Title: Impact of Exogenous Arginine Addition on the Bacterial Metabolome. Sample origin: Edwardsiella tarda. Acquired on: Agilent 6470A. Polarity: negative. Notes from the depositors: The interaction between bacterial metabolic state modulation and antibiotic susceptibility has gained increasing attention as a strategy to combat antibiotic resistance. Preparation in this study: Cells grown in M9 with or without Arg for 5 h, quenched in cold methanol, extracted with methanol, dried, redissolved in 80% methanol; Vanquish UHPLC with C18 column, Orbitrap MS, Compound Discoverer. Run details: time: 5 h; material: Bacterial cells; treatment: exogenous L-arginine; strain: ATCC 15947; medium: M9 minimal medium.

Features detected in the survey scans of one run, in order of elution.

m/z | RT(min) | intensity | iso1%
232.984 | 6.13 | 2.5e6 | -
297.016 | 6.13 | 1.6e6 | -
415.953 | 6.13 | 9.5e5 | -
328.903 | 6.13 | 9.4e5 | -
253.105 | 6.13 | 8.8e5 | -
245.020 | 6.13 | 8.7e5 | -
225.007 | 6.13 | 7.2e5 | -
384.016 | 6.13 | 7.2e5 | -
335.013 | 6.14 | 2.9e6 | -
238.994 | 6.14 | 2.6e6 | -
384.992 | 6.14 | 2.6e6 | -
463.021 | 6.14 | 2.6e6 | -
311.012 | 6.14 | 2.5e6 | -
385.030 | 6.14 | 2.1e6 | -
429.036 | 6.14 | 2.0e6 | -
263.012 | 6.14 | 1.9e6 | -
377.023 | 6.14 | 1.7e6 | -
231.931 | 6.14 | 1.3e6 | -
275.013 | 6.14 | 1.2e6 | -
214.087 | 6.14 | 1.2e6 | -
359.032 | 6.14 | 1.0e6 | -
211.133 | 6.14 | 9.5e5 | -
551.016 | 6.14 | 8.0e5 | -
386.989 | 6.15 | 2.9e6 | -
331.001 | 6.15 | 2.8e6 | -
287.012 | 6.15 | 2.8e6 | -
313.010 | 6.15 | 2.4e6 | -
347.013 | 6.15 | 2.2e6 | -
338.012 | 6.15 | 2.2e6 | -
250.142 | 6.15 | 2.0e6 | -
292.007 | 6.15 | 2.0e6 | -
324.033 | 6.15 | 1.4e6 | -
411.045 | 6.15 | 1.1e6 | -
247.053 | 6.15 | 9.2e5 | -
289.027 | 6.15 | 7.9e5 | -
267.006 | 6.16 | 2.7e6 | -
367.019 | 6.16 | 2.6e6 | -
339.181 | 6.16 | 1.9e6 | -
306.982 | 6.16 | 1.6e6 | -
417.036 | 6.16 | 1.5e6 | -
284.981 | 6.16 | 1.5e6 | -
159.101 | 6.16 | 1.5e6 | -
187.133 | 6.16 | 1.3e6 | -
231.027 | 6.16 | 1.1e6 | -
519.009 | 6.16 | 1.0e6 | -
378.983 | 6.16 | 9.5e5 | -
450.984 | 6.16 | 7.5e5 | -
296.980 | 6.16 | 7.1e5 | -
380.998 | 6.17 | 2.7e6 | -
309.016 | 6.17 | 1.5e6 | -
214.144 | 6.17 | 1.0e6 | -
342.007 | 6.17 | 9.0e5 | -
346.234 | 6.18 | 8.6e5 | -
216.102 | 6.19 | 2.4e6 | -
340.152 | 6.19 | 9.9e5 | -
290.987 | 6.20 | 2.4e6 | -
246.981 | 6.20 | 2.2e6 | -
342.982 | 6.20 | 2.0e6 | -
270.171 | 6.20 | 1.7e6 | -
269.021 | 6.20 | 1.3e6 | -
436.970 | 6.20 | 1.0e6 | -
391.039 | 6.20 | 8.5e5 | -
132.941 | 6.20 | 8.2e5 | -
555.029 | 6.20 | 7.0e5 | -
416.999 | 6.21 | 2.9e6 | -
310.994 | 6.21 | 2.1e6 | -
354.983 | 6.21 | 2.0e6 | -
401.041 | 6.21 | 2.0e6 | -
460.106 | 6.21 | 1.3e6 | -
197.019 | 6.21 | 1.2e6 | -
241.144 | 6.21 | 1.1e6 | -
541.012 | 6.21 | 9.0e5 | -
338.874 | 6.21 | 7.7e5 | -
363.007 | 6.22 | 2.9e6 | -
199.097 | 6.22 | 2.4e6 | -
349.029 | 6.22 | 1.4e6 | -
509.043 | 6.22 | 1.2e6 | -
310.977 | 6.22 | 9.4e5 | -
396.890 | 6.22 | 7.2e5 | -
471.047 | 6.22 | 7.1e5 | -
209.094 | 6.23 | 3.1e6 | -
173.117 | 6.23 | 1.5e6 | -
527.034 | 6.23 | 1.3e6 | -
267.085 | 6.23 | 1.3e6 | -
489.037 | 6.23 | 1.1e6 | -
343.019 | 6.24 | 2.4e6 | -
273.170 | 6.24 | 1.5e6 | -
381.035 | 6.24 | 1.3e6 | -
402.983 | 6.24 | 1.1e6 | -
113.007 | 6.24 | 8.8e5 | -
103.919 | 6.24 | 7.7e5 | -
379.020 | 6.25 | 2.1e6 | -
461.005 | 6.25 | 2.0e6 | -
325.029 | 6.25 | 9.3e5 | -
365.004 | 6.26 | 3.1e6 | -
447.027 | 6.26 | 3.1e6 | -
413.004 | 6.26 | 2.9e6 | -
408.991 | 6.26 | 2.9e6 | -
315.007 | 6.26 | 2.8e6 | -
295.000 | 6.26 | 2.8e6 | -
395.013 | 6.26 | 2.7e6 | -
292.985 | 6.26 | 2.6e6 | -
184.915 | 6.26 | 2.3e6 | -
350.012 | 6.26 | 2.1e6 | -
479.033 | 6.26 | 2.0e6 | -
389.023 | 6.26 | 1.4e6 | -
375.026 | 6.26 | 1.3e6 | -
327.025 | 6.26 | 1.3e6 | -
523.021 | 6.26 | 1.2e6 | -
441.036 | 6.26 | 1.2e6 | -
361.029 | 6.26 | 1.1e6 | -
470.989 | 6.26 | 7.7e5 | -
344.997 | 6.27 | 3.0e6 | -
397.010 | 6.27 | 3.0e6 | -
229.009 | 6.27 | 2.6e6 | -
382.995 | 6.27 | 2.5e6 | -
327.006 | 6.27 | 2.4e6 | -
319.018 | 6.27 | 2.2e6 | -
270.981 | 6.27 | 1.7e6 | -
304.007 | 6.27 | 1.4e6 | -
336.033 | 6.27 | 1.4e6 | -
328.986 | 6.27 | 1.4e6 | -
421.941 | 6.27 | 1.3e6 | -
279.066 | 6.27 | 1.2e6 | -
260.979 | 6.27 | 1.2e6 | -
296.267 | 6.27 | 8.7e5 | -
521.043 | 6.27 | 8.3e5 | -
473.043 | 6.27 | 7.9e5 | -
322.977 | 6.28 | 1.2e6 | -
465.053 | 6.28 | 1.1e6 | -
266.986 | 6.29 | 2.6e6 | -
312.973 | 6.29 | 1.4e6 | -
408.140 | 6.29 | 1.2e6 | -
301.028 | 6.29 | 8.0e5 | -
414.984 | 6.29 | 8.0e5 | -
449.005 | 6.30 | 2.9e6 | -
343.000 | 6.30 | 2.8e6 | -
411.007 | 6.30 | 2.5e6 | -
495.028 | 6.30 | 1.9e6 | -
425.024 | 6.30 | 1.9e6 | -
475.020 | 6.30 | 1.8e6 | -
433.047 | 6.30 | 1.8e6 | -
369.017 | 6.30 | 1.7e6 | -
305.098 | 6.30 | 1.5e6 | -
532.273 | 6.30 | 1.5e6 | -
436.986 | 6.30 | 1.5e6 | -
461.043 | 6.30 | 1.4e6 | -
478.995 | 6.30 | 1.2e6 | -
493.049 | 6.30 | 1.1e6 | -
433.030 | 6.30 | 1.1e6 | -
296.981 | 6.30 | 9.3e5 | -
392.980 | 6.30 | 8.2e5 | -
371.031 | 6.30 | 7.3e5 | -
451.038 | 6.31 | 3.0e6 | -
316.986 | 6.31 | 2.6e6 | -
312.991 | 6.31 | 2.5e6 | -
481.011 | 6.31 | 2.4e6 | -
375.007 | 6.31 | 2.3e6 | -
147.044 | 6.31 | 2.2e6 | -
215.032 | 6.31 | 2.0e6 | -
399.025 | 6.31 | 2.0e6 | -
258.981 | 6.31 | 1.9e6 | -
307.018 | 6.31 | 1.8e6 | -
499.040 | 6.31 | 1.3e6 | -
404.980 | 6.31 | 1.1e6 | -
519.007 | 6.31 | 8.3e5 | -
436.254 | 6.31 | 8.2e5 | -
555.028 | 6.31 | 7.7e5 | -
313.119 | 6.32 | 1.8e6 | -
214.144 | 6.32 | 1.3e6 | -
289.069 | 6.32 | 1.2e6 | -
208.983 | 6.32 | 9.9e5 | -
425.042 | 6.32 | 7.6e5 | -
359.013 | 6.33 | 2.1e6 | -
507.008 | 6.33 | 1.4e6 | -
449.043 | 6.33 | 1.2e6 | -
368.979 | 6.33 | 7.2e5 | -
337.009 | 6.34 | 3.0e6 | -
325.009 | 6.34 | 3.0e6 | -
435.026 | 6.34 | 2.4e6 | -
429.017 | 6.34 | 2.1e6 | -
431.032 | 6.34 | 1.8e6 | -
466.995 | 6.34 | 1.8e6 | -
434.989 | 6.34 | 1.6e6 | -
267.121 | 6.34 | 1.5e6 | -
545.025 | 6.34 | 1.4e6 | -
563.013 | 6.34 | 1.2e6 | -
339.024 | 6.34 | 1.2e6 | -
293.022 | 6.34 | 1.1e6 | -
413.041 | 6.34 | 9.9e5 | -
415.056 | 6.34 | 9.8e5 | -
226.965 | 6.34 | 8.0e5 | -
378.004 | 6.34 | 7.9e5 | -
497.024 | 6.35 | 2.8e6 | -
427.020 | 6.35 | 2.4e6 | -
357.016 | 6.35 | 2.1e6 | -
387.007 | 6.35 | 2.1e6 | -
409.011 | 6.35 | 2.0e6 | -
513.018 | 6.35 | 1.9e6 | -
499.002 | 6.35 | 1.8e6 | -
